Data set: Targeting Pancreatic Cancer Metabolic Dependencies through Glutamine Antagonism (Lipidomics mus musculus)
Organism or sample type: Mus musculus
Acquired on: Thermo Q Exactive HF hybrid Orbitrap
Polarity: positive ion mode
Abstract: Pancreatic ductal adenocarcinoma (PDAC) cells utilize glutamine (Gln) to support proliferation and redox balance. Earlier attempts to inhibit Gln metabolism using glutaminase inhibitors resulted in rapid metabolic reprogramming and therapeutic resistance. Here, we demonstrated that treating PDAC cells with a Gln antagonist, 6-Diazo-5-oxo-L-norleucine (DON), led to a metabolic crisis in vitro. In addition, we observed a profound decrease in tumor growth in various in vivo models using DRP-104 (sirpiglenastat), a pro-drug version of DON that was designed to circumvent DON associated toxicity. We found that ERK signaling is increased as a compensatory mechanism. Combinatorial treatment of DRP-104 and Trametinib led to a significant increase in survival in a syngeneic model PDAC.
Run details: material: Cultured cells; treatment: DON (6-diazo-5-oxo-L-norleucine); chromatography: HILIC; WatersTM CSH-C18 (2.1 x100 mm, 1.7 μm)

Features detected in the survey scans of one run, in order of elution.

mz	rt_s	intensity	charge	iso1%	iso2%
360.311	328	4.2e4	-	-	-
597.936	329	1.0e5	-	-	-
783.574	329	6.7e4	1	66	-
535.883	329	6.2e4	-	-	-
538.145	331	4.1e4	-	-	-
451.389	332	1.6e5	1	29	-
638.337	332	8.6e4	1	39	-
423.264	332	8.6e4	-	-	-
621.310	332	8.5e4	1	54	-
509.442	332	5.6e4	1	34	-
708.415	332	3.4e4	-	-	-
722.431	332	2.9e4	-	-	-
521.118	332	2.2e4	1	36	-
679.364	333	7.9e4	-	-	-
381.297	333	2.5e4	-	-	-
450.341	333	1.8e4	-	-	-
810.528	336	5.0e4	1	52	14
815.484	336	2.4e4	1	56	17
837.466	336	2.1e4	1	33	-
379.318	337	4.8e4	1	26	-
360.362	340	2.0e4	-	-	-
533.884	342	6.1e4	1	24	-
593.942	342	2.4e4	1	31	-
554.906	342	2.4e4	-	-	-
478.865	342	2.4e4	-	-	-
456.192	342	2.4e4	-	-	-
598.940	342	2.0e4	-	-	-
574.911	342	1.9e4	-	-	-
619.919	342	1.7e4	-	-	-
593.906	342	1.4e4	-	-	-
537.952	342	1.4e4	-	-	-
376.318	344	1.2e5	1	18	-
412.389	344	3.0e4	-	-	-
436.399	345	1.4e5	1	26	-
425.446	345	1.1e5	1	30	-
467.432	345	9.3e4	1	27	-
675.676	345	5.0e4	-	-	-
457.328	345	4.4e4	1	32	10
439.462	345	3.8e4	1	41	-
411.431	345	2.7e4	-	-	-
496.483	345	2.3e4	1	40	-
454.367	345	2.1e4	1	37	-
431.361	345	1.7e4	-	-	-
455.457	345	1.5e4	-	-	-
510.499	345	1.4e4	-	-	-
477.405	346	2.9e4	1	30	-
419.853	349	1.5e4	-	-	-
441.334	351	3.3e4	1	36	-
674.476	351	3.1e4	1	36	-
387.345	351	1.9e4	-	-	-
444.395	351	1.6e4	1	26	-
702.214	355	1.4e5	1	60	41
743.240	355	5.3e4	1	48	42
507.319	357	1.7e5	1	28	9
471.247	357	1.4e5	1	28	8
918.372	357	3.5e4	1	53	-
901.345	357	3.1e4	1	47	-
536.370	357	1.9e4	-	-	-
959.398	357	1.8e4	-	-	-
923.327	357	1.7e4	1	51	-
435.394	359	6.0e4	1	25	-
836.544	359	2.6e4	1	47	-
493.447	359	2.5e4	-	-	-
422.410	360	1.3e5	1	30	-
386.339	360	8.0e4	1	32	-
460.363	360	4.3e4	-	-	-
451.462	360	2.9e4	1	32	-
461.410	362	7.1e4	1	33	-
554.906	362	2.7e4	-	-	-
519.463	362	2.3e4	1	36	-
368.425	366	5.7e4	1	25	-
356.352	368	5.0e4	1	20	-
378.334	368	2.1e4	-	-	-
424.267	368	1.9e4	-	-	-
465.370	371	1.6e5	1	39	7
443.388	371	1.6e5	1	30	6
401.341	371	8.4e4	1	24	-
407.367	371	7.2e4	1	33	-
530.493	371	6.3e4	1	41	-
544.509	371	2.8e4	1	33	-
481.344	371	1.8e4	1	39	-
488.446	371	1.7e4	-	-	-
385.331	374	2.2e4	-	-	-
364.357	375	1.8e5	1	23	-
422.410	375	1.9e4	-	-	-
461.410	376	2.0e4	1	33	-
397.379	377	2.1e4	-	-	-
411.246	380	2.7e4	-	-	-
441.297	381	3.4e4	-	-	-
352.357	381	2.3e4	1	24	-
383.292	383	4.9e4	1	27	-
370.379	383	3.3e4	1	21	-
674.475	383	1.9e4	1	39	-
358.243	383	1.6e4	-	-	-
711.647	384	1.6e5	1	44	9
443.304	384	2.3e4	-	-	-
487.267	384	2.0e4	-	-	-
452.296	384	1.8e4	1	35	-
597.936	385	1.0e5	1	23	4
535.883	385	4.9e4	1	23	-
